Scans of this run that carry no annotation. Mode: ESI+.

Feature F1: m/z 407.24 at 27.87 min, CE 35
Top: m/z 302.04 319.97
Low: m/z 283.97

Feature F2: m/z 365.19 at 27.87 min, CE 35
Top: m/z 319.95 302.00

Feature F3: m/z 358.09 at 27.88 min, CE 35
Top: m/z 268.08
High: m/z 340.01 168.95 189.11 348.84
Mid: m/z 269.12 313.24 351.38 322.12 339.27 342.77 140.97 272.58 309.02 342.06 345.89
Low: m/z 319.78 296.38 213.26 299.39 299.99 202.13 340.69 230.23 130.01 186.99 215.16 260.21

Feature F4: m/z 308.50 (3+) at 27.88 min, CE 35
Top: m/z 354.37
Mid: m/z 216.99 409.79
Low: m/z 188.96 302.53 418.90 296.63 287.07 291.05 280.78

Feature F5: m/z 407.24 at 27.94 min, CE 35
Top: m/z 302.05
High: m/z 319.95
Mid: m/z 284.10

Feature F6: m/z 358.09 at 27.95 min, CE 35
Top: m/z 268.10
High: m/z 340.20 342.12
Mid: m/z 189.13 299.56 169.05 348.30 146.98 141.06 297.99 269.11 314.19 213.16 349.32 312.13 336.82 244.03
Low: m/z 313.34 339.17 182.93 315.30 129.98 128.97 322.20 327.92 345.91 186.00 338.47

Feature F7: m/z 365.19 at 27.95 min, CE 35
Top: m/z 319.92 302.03
Low: m/z 346.96

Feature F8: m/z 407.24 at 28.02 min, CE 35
Top: m/z 302.11
High: m/z 320.07
Mid: m/z 284.08
Low: m/z 389.14

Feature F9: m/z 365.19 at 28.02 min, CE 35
Top: m/z 319.98
High: m/z 302.03
Low: m/z 355.69

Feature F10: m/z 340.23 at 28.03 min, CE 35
Top: m/z 322.05
High: m/z 182.14 211.05
Mid: m/z 333.65 295.20 305.31 178.05 253.15 308.23 330.82 331.89 298.26
Low: m/z 251.08 130.99 164.93 323.17 257.62 327.59 190.88 324.43 325.07 177.24 160.96 223.12 235.07 304.19 219.01 290.51

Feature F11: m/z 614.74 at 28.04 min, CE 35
Top: m/z 596.42
High: m/z 597.14
Mid: m/z 591.04 569.74 485.16 486.18 482.11 550.77 467.39 574.10 370.19 495.28 476.95 493.97 416.28 443.41 354.93 344.93 539.16 598.26
Low: m/z 516.29 568.92 323.34 513.05 577.77 422.51 456.05 356.04

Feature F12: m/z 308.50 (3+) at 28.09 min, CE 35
Top: m/z 354.38
Mid: m/z 216.97 409.77
Low: m/z 189.06 286.97 296.62 418.74 302.59 410.39 280.78

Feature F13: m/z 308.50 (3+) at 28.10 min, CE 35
Top: m/z 354.38
Mid: m/z 217.07 409.99 302.58
Low: m/z 188.96 418.91 287.06 296.73 280.77 355.31

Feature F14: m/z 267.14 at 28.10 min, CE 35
Top: m/z 249.06
High: m/z 119.96 258.07
Mid: m/z 250.07

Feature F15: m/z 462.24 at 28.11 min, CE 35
Top: m/z 354.45
High: m/z 217.03
Mid: m/z 189.04 435.59 444.21 374.35 414.19 444.92
Low: m/z 454.01 453.07 364.04 418.89 153.87 429.25 409.86 334.10 319.04 433.77 356.34 449.56 317.22 170.92 315.18 422.61 329.21

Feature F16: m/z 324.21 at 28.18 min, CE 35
Top: m/z 268.14

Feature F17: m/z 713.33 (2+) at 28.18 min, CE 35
Top: m/z 824.44
High: m/z 602.23 825.53 599.45 895.46 1270.48
Mid: m/z 704.35 1271.68 695.44 896.58 403.03 385.09 603.21 657.02 530.98
Low: m/z 690.81 454.37 513.22 570.46 669.22 584.45 600.34 806.57 590.97 288.06 647.91 315.89 673.08

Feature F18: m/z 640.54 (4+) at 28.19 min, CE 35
Top: m/z 810.27
Mid: m/z 767.22 603.31 761.31
Low: m/z 607.92 571.20 733.43 798.37 627.41

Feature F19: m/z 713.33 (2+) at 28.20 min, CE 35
Top: m/z 824.47
High: m/z 599.56 602.28 825.45 895.40
Mid: m/z 704.59 1270.44 695.54 1271.62 896.56 385.05 603.28 531.13 503.82 826.49
Low: m/z 513.14 656.91 1272.59 315.98 640.44 403.13 454.31 705.56 590.99 669.38 1043.62 489.27 658.16

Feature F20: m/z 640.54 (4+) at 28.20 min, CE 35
Top: m/z 810.15
Mid: m/z 603.35
Low: m/z 767.17 761.16 628.96 571.10 627.26

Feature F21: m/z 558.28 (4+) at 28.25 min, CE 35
Top: m/z 395.35 721.56
High: m/z 696.97
Mid: m/z 481.40 615.09 789.42 673.28 513.73 650.55 593.24 720.71 722.40
Low: m/z 672.06 546.68 692.41 790.45 396.23 712.48

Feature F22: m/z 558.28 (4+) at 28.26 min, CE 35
Top: m/z 721.43 395.34
Mid: m/z 696.88 481.41 789.38 615.05 650.48 513.76 673.20
Low: m/z 593.34 672.09 546.77 692.45

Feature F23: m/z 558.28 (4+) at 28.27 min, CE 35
Top: m/z 395.36
High: m/z 721.26 721.89 696.95
Mid: m/z 481.43 722.49 789.37 513.80 615.04 673.26
Low: m/z 650.31 593.35 547.20 672.09 472.07 790.51 546.60 712.59 396.35

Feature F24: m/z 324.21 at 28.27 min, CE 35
Top: m/z 268.11

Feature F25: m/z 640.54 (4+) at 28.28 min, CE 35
Top: m/z 810.21
Mid: m/z 603.48 767.04 607.92 761.22
Low: m/z 767.67 566.68 733.41 627.24 622.77 798.28 804.53

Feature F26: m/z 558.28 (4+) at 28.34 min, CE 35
Top: m/z 395.25 721.33
High: m/z 696.85 721.94
Mid: m/z 481.45 789.35 614.92 513.88 673.06 650.34 395.87 593.28 720.68 672.03
Low: m/z 546.80 712.32 692.32 615.55 703.22 479.50 444.86

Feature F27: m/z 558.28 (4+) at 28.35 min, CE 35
Top: m/z 395.33 721.32
High: m/z 721.99 697.08
Mid: m/z 481.43 673.34 615.07 650.58 789.34 514.12 593.30
Low: m/z 546.88 672.07 790.46 692.33 513.48

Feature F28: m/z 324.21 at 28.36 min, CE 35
Top: m/z 268.10

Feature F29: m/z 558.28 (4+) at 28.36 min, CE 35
Top: m/z 395.42 721.60
Mid: m/z 696.86 481.45 789.41 722.43 650.55 513.65 615.00 593.38 546.84
Low: m/z 672.75 697.60 720.73 671.81 673.41 396.30 712.69 615.94 594.44

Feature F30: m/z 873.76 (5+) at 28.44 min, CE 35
Top: m/z 861.53
High: m/z 864.07 825.87 822.55 854.46
Mid: m/z 857.97 862.57 860.65 858.91 865.62 812.82 815.61 809.11
Low: m/z 818.76 848.39 857.02 1048.68 866.48 853.33 850.85 847.39 829.21 855.51 819.51 849.13 859.97 845.16 826.63

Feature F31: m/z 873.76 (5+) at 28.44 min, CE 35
Top: m/z 861.50
High: m/z 825.85 822.43 858.24 863.68 860.49
Mid: m/z 862.44 819.06 854.20 855.07 857.30 815.62 865.67 864.40 812.61 852.81 859.26
Low: m/z 809.12 850.94 847.55 845.27 802.51 1037.01 829.01 851.88 1053.08 1047.94 829.66

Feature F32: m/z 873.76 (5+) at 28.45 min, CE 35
Top: m/z 861.12
High: m/z 861.93 822.35 854.49 825.70 864.01 818.97 857.69
Mid: m/z 860.24 855.53 813.13 858.56 815.57 857.02 812.12 848.35 865.52
Low: m/z 828.92 866.14 1047.40 863.24 805.21 1045.06 829.76 801.86 850.66 844.56 826.37

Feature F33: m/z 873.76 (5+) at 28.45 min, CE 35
Top: m/z 861.91 860.91
High: m/z 863.74 857.93 819.19 825.74 854.96
Mid: m/z 822.86 822.16 859.06 864.52 854.25 815.55 865.64 813.44 826.55 1047.61 852.59 845.22 851.19
Low: m/z 862.96 847.57 848.40 812.63 838.35 1040.63 817.35 802.03

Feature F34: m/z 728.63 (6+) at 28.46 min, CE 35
Top: m/z 718.50
High: m/z 871.16 715.85 720.24 872.79 709.79 911.29 867.35
Mid: m/z 707.13 701.86 721.15 715.22 710.71 870.45 717.77 841.58 716.82 839.44 690.65 842.82 840.17 831.54 845.26 713.79 833.98 847.87 858.55 915.85

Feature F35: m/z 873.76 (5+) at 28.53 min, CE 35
Top: m/z 861.06
High: m/z 862.14 854.64 825.84 863.80 822.30
Mid: m/z 865.76 857.74 819.16 858.85 864.46 815.64 812.75 809.38
Low: m/z 853.48 860.16 805.49 1049.21 818.41 823.09 848.00 856.61 813.63 826.58 851.70 1048.13 808.30 841.11

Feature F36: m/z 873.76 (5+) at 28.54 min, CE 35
Top: m/z 861.26
High: m/z 826.00 861.97 863.74 858.67 857.62 854.24 822.71 865.85
Mid: m/z 864.36 819.23 822.08 815.49 851.32 860.46 852.55 859.54 862.76 818.63 854.90 813.36 812.34
Low: m/z 1049.08 850.17 845.10 809.35 1036.94 613.00

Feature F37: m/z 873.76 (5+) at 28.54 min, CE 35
Top: m/z 861.27
High: m/z 854.38 822.39 825.89 862.29 863.98
Mid: m/z 857.39 819.08 858.24 860.31 865.73 850.93 815.24
Low: m/z 859.06 855.27 815.95 863.30 809.00 841.11 856.14 852.66 812.64 1044.75 847.44 843.28 853.47 851.81 1040.30

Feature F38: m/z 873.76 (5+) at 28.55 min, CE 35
Top: m/z 861.48
Mid: m/z 864.17 822.33 825.91 865.75 858.53 857.42 863.32 854.25 818.82 854.96
Low: m/z 815.56 813.23 809.47 859.48 852.02 850.00 826.82 860.24 853.29 819.45 851.10 847.94 848.89 801.99

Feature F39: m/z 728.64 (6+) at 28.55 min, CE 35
Top: m/z 718.40
High: m/z 867.52 870.69 720.04 715.70 710.27 911.38
Mid: m/z 701.79 848.40 872.80 861.81 720.86 842.62 845.06 707.22 712.77 839.58 871.54 715.02 826.26 714.06 846.33 831.20 843.60 852.09 863.68 717.07 711.26

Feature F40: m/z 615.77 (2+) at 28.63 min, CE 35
Top: m/z 1028.41 607.14
High: m/z 1029.56 563.45 559.53 203.01
Mid: m/z 492.68 502.03 493.31 900.32 786.33 607.91 1011.48 582.30 445.29 598.30 520.26 874.48
Low: m/z 554.61 711.35 244.09 572.63 506.00 449.82 901.29 787.29 331.14 550.61

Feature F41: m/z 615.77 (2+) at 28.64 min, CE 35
Top: m/z 1028.37 607.38
High: m/z 1029.42 493.03
Mid: m/z 203.05 559.52 786.25 563.29 900.35 582.36 564.06 501.74 598.23 711.35 493.75 1011.39 520.14 874.44 445.36
Low: m/z 1030.46 572.32 787.30 502.55 606.61 550.94 901.30 599.14 357.10

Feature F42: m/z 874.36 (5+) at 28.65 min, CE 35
Top: m/z 861.38
High: m/z 864.05 822.40 857.82 862.32
Mid: m/z 854.33 825.85 865.72 855.16 860.08 812.78 815.84 858.93 819.57 863.10
Low: m/z 818.90 817.11 852.03 798.19 814.97 1036.98 809.21 841.59 856.45 813.85 829.32 1027.96 614.08

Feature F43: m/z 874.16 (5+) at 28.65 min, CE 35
Top: m/z 861.41
High: m/z 822.34 825.74 862.49 863.94 854.33 858.42 860.47 857.51
Mid: m/z 818.69 819.52 855.18 815.36 865.65 856.17 849.17 813.19 809.46
Low: m/z 812.34 841.42 845.86 846.48 1036.66 840.32 801.54 853.28 829.11 1041.95

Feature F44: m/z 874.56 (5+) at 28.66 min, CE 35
Top: m/z 861.60
High: m/z 864.21 860.63 858.27 822.20 865.49
Mid: m/z 863.54 826.26 822.80 855.01 862.54 825.59 818.71 857.57 854.24 859.32 815.71 866.33 819.48 853.37
Low: m/z 813.29 845.39 812.48 852.08 848.25 1049.47 802.32 841.66

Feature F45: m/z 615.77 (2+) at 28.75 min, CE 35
Top: m/z 607.12 1028.38
High: m/z 1029.48 563.48 203.09
Mid: m/z 502.00 493.32 874.50 559.19 492.66 520.18 786.40 900.35 582.39 598.15 493.92 1011.35 445.23 711.33 607.94 559.88 244.06
Low: m/z 572.37 787.28 672.28 440.95 693.43 380.24

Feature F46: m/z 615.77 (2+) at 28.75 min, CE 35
Top: m/z 1028.37 607.11
High: m/z 1029.35 493.10 202.98
Mid: m/z 607.91 559.46 501.79 786.24 900.30 598.21 563.34 445.30 554.86 563.98 1011.41 874.37 582.40 711.38 599.06 787.39 520.12 244.18
Low: m/z 1012.47 506.08 356.95 901.33 1030.29

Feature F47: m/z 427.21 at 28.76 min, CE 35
Top: m/z 265.11
High: m/z 177.00
Mid: m/z 248.16 410.16
Low: m/z 144.96

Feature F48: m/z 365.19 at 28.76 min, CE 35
Top: m/z 158.00 320.06
High: m/z 302.05
Mid: m/z 268.01
Low: m/z 347.16 339.63 319.34 329.83 356.59 250.03 111.94

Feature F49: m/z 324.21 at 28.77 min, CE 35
Top: m/z 268.09

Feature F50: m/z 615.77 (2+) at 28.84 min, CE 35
Top: m/z 1028.39 607.46
High: m/z 1029.37 203.11 563.48 606.82 501.94
Mid: m/z 493.28 786.31 559.51 582.29 598.37 900.21 445.34 492.55 874.44 520.33 1011.46 711.40 901.22 572.55
Low: m/z 509.16 357.05 493.99 244.18 440.99 484.24 1012.37

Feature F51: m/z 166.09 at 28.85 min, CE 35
Top: m/z 119.92
Low: m/z 148.88

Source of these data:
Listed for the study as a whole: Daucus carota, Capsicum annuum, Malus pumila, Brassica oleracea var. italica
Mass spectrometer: LTQ-FT (Thermo Fisher Scientific)
Sample: organism: Capsicum annuum; isolate: KDRI2022_SE62_KP008; tissue: fruit
Dataset: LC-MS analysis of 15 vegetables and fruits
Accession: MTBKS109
